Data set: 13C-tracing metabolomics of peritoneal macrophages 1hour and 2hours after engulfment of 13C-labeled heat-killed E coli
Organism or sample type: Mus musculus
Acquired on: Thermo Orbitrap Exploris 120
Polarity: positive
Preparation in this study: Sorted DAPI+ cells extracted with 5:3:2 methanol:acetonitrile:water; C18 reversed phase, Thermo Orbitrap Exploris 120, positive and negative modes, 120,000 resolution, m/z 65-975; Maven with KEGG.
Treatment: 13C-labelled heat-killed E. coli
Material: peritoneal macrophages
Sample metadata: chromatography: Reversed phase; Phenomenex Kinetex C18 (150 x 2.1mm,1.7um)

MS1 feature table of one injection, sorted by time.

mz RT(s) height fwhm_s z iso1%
498.940 38 8.4e4 2 - -
73.275 38 8.1e4 1 - -
594.920 38 7.6e4 2 - -
534.917 38 6.7e4 1 - -
638.884 38 6.5e4 2 - -
621.808 38 6.0e4 3 - -
695.099 38 5.4e4 2 - -
625.802 38 4.9e4 1 - -
463.906 38 4.7e4 4 - -
500.985 38 3.1e5 3 - -
381.026 38 2.0e5 2 - -
536.961 38 1.8e5 3 - -
375.018 38 1.7e5 3 - -
494.977 38 8.1e4 3 - -
673.117 38 8.1e4 3 - -
432.976 38 7.1e4 2 - -
618.899 38 7.1e4 2 - -
700.885 38 6.8e4 2 - -
538.958 38 6.7e4 2 - -
474.961 38 6.5e4 1 - -
740.903 38 6.0e4 3 - -
454.959 38 4.7e4 2 - -
516.959 38 4.7e4 2 - -
348.070 39 1.3e6 1 - -
457.021 39 1.2e6 3 1 11
479.003 39 8.3e5 3 1 10
370.052 39 4.1e5 1 - -
531.914 39 2.8e5 4 1 26
353.036 39 2.8e5 4 - -
119.086 39 2.1e5 55 - -
392.034 39 1.5e5 1 - -
620.944 39 1.1e5 3 - -
472.995 39 1.0e5 3 - -
696.939 39 8.7e4 4 - -
718.921 39 8.1e4 3 - -
726.028 39 6.9e4 3 - -
771.094 39 6.7e4 2 - -
490.011 39 5.9e4 1 - -
560.941 39 5.4e4 2 - -
656.921 39 5.2e4 3 - -
435.039 39 6.2e5 4 1 14
509.932 39 5.0e5 4 - -
331.054 39 4.6e5 5 - -
230.096 39 3.9e5 1 - -
576.980 39 2.8e5 4 - -
598.962 39 2.5e5 3 1 12
682.064 39 1.7e5 4 1 27
629.891 39 1.5e5 4 - -
704.046 39 1.2e5 4 - -
651.135 39 1.2e5 2 - -
101.096 39 9.2e4 5 - -
144.102 39 7.1e4 1 - -
802.024 39 6.9e4 4 - -
205.119 39 6.5e4 1 - -
845.987 39 5.6e4 2 - -
115.076 39 5.2e4 16 - -
748.011 39 5.1e4 3 - -
346.041 39 5.1e4 1 - -
749.112 39 4.7e4 3 - -
247.042 39 4.4e5 2 - -
554.998 39 3.1e5 4 1 14
629.153 39 2.3e5 3 1 26
240.925 39 2.1e5 6 - -
349.054 39 1.6e5 1 - -
364.065 39 1.2e5 1 - -
674.957 39 1.1e5 4 - -
371.036 39 1.0e5 1 - -
324.059 39 8.5e4 2 - -
824.005 39 7.5e4 3 - -
372.995 39 6.2e4 4 - -
709.832 39 5.8e4 4 - -
525.906 39 4.8e4 4 - -
793.076 39 4.8e4 3 - -
269.284 39 4.6e4 3 - -
330.073 39 1.3e6 1 1 10
139.050 39 7.3e5 1 - -
194.118 39 7.2e5 1 - -
246.181 39 6.3e5 1 - -
307.083 39 6.2e5 1 2 23
248.149 39 6.1e5 1 - -
161.128 39 5.6e5 1 - -
352.055 39 4.3e5 1 - -
710.221 39 2.7e5 1 - -
293.087 39 2.5e5 3 - -
198.160 39 2.4e5 1 - -
202.180 39 2.1e5 1 - -
88.112 39 2.0e5 1 - -
374.037 39 1.7e5 1 - -
405.947 39 1.2e5 5 - -
219.134 39 1.2e5 1 - -
450.032 39 1.0e5 1 - -
293.080 39 8.4e4 2 - -
203.139 39 8.3e4 1 - -
137.046 39 8.0e4 1 - -
218.139 40 8.1e5 1 1 11
123.055 40 3.7e5 1 - -
210.112 40 2.9e5 1 - -
243.183 40 2.1e5 1 - -
261.058 40 1.8e5 2 - -
241.155 40 1.8e5 1 - -
710.364 40 1.8e5 1 - -
621.444 40 1.8e5 1 - -
268.104 40 1.1e5 1 - -
178.123 40 7.7e4 1 - -
236.998 40 6.8e4 1 - -
448.935 40 6.0e4 4 - -
257.074 40 5.4e4 4 - -
227.201 40 5.1e4 45 - -
324.002 40 2.6e5 5 - -
153.139 40 1.6e5 4 - -
371.000 40 1.5e5 4 - -
387.978 40 1.1e5 5 - -
457.961 40 7.9e4 4 - -
392.982 40 6.6e4 5 - -
360.884 40 6.3e4 5 - -
487.950 40 6.3e5 5 1 14
607.909 40 1.5e5 4 - -
510.935 40 7.3e4 4 - -
365.996 40 2.3e5 5 - -
403.968 41 3.1e5 5 - -
383.965 41 1.6e5 5 - -
150.128 41 1.1e5 4 - -
173.078 41 7.4e4 3 - -
140.011 41 1.1e5 7 - -
463.973 41 6.5e4 5 - -
705.886 41 6.0e4 2 - -
727.869 41 5.6e4 4 - -
465.968 41 1.1e6 5 1 12
258.110 41 3.0e5 2 - -
405.965 41 1.2e5 4 - -
780.041 41 9.5e4 4 - -
230.096 41 8.3e4 1 - -
177.958 41 6.3e4 3 - -
468.977 41 4.9e4 5 - -
294.096 42 3.2e5 4 - -
585.927 42 2.1e5 4 - -
255.232 42 1.1e5 69 - -
533.016 42 5.6e4 5 - -
332.057 42 5.0e4 6 - -
189.087 42 4.7e5 5 1 8
316.078 42 2.8e5 2 - -
660.083 42 2.4e5 6 1 29
249.108 42 1.4e5 2 - -
78.770 42 1.1e5 2 - -
100.989 42 6.4e4 6 - -
116.995 42 5.9e4 5 - -
758.060 42 1.5e5 3 - -
563.945 42 1.4e5 3 1 18
448.291 42 8.5e4 4 - -
130.050 42 7.7e4 5 - -
171.138 42 5.2e4 19 - -
213.185 42 5.0e4 21 - -
661.923 42 4.8e4 3 - -
90.526 42 8.2e5 3 - -
235.093 42 7.4e5 4 - -
160.060 42 6.3e5 4 1 9
541.963 42 2.1e5 3 - -
100.076 42 2.1e5 82 - -
317.056 42 1.7e5 5 - -
399.997 42 1.1e5 3 - -
350.015 42 1.1e5 4 - -
471.024 42 6.4e4 2 - -
560.079 42 6.1e4 5 - -
220.954 42 5.5e4 3 - -
195.102 42 5.3e4 3 - -
639.941 42 5.1e4 2 - -
207.986 42 5.0e4 1 - -
73.274 42 4.9e4 4 - -
415.033 42 4.9e4 4 - -
349.018 43 8.9e5 6 - -
294.096 43 5.9e5 4 - -
351.013 43 3.3e5 6 - -
89.507 43 2.8e5 1 - -
73.275 43 2.5e5 4 - -
195.968 43 1.7e5 6 - -
441.991 43 1.5e5 4 1 22
674.077 43 1.2e5 3 1 27
283.263 43 1.1e5 69 - -
76.039 43 1.1e5 9 - -
170.096 43 1.1e5 69 - -
446.995 43 8.7e4 5 - -
379.991 43 8.3e4 3 - -
203.103 43 6.9e4 3 - -
241.216 43 5.9e4 8 - -
307.113 43 5.9e4 3 - -
175.511 43 5.3e4 6 - -
218.984 43 1.5e5 4 - -
74.096 43 1.4e5 6 - -
252.944 43 1.1e5 7 - -
176.010 43 9.7e4 5 - -
810.971 43 8.3e4 6 - -
187.071 43 6.6e4 4 - -
203.007 43 6.0e4 4 - -
213.979 43 4.8e4 3 - -
101.060 43 4.7e4 7 - -
111.020 43 8.0e5 2 - -
302.020 43 5.9e5 7 - -
247.093 43 4.5e5 4 1 13
177.958 43 1.1e5 4 - -
174.957 43 1.0e5 4 - -
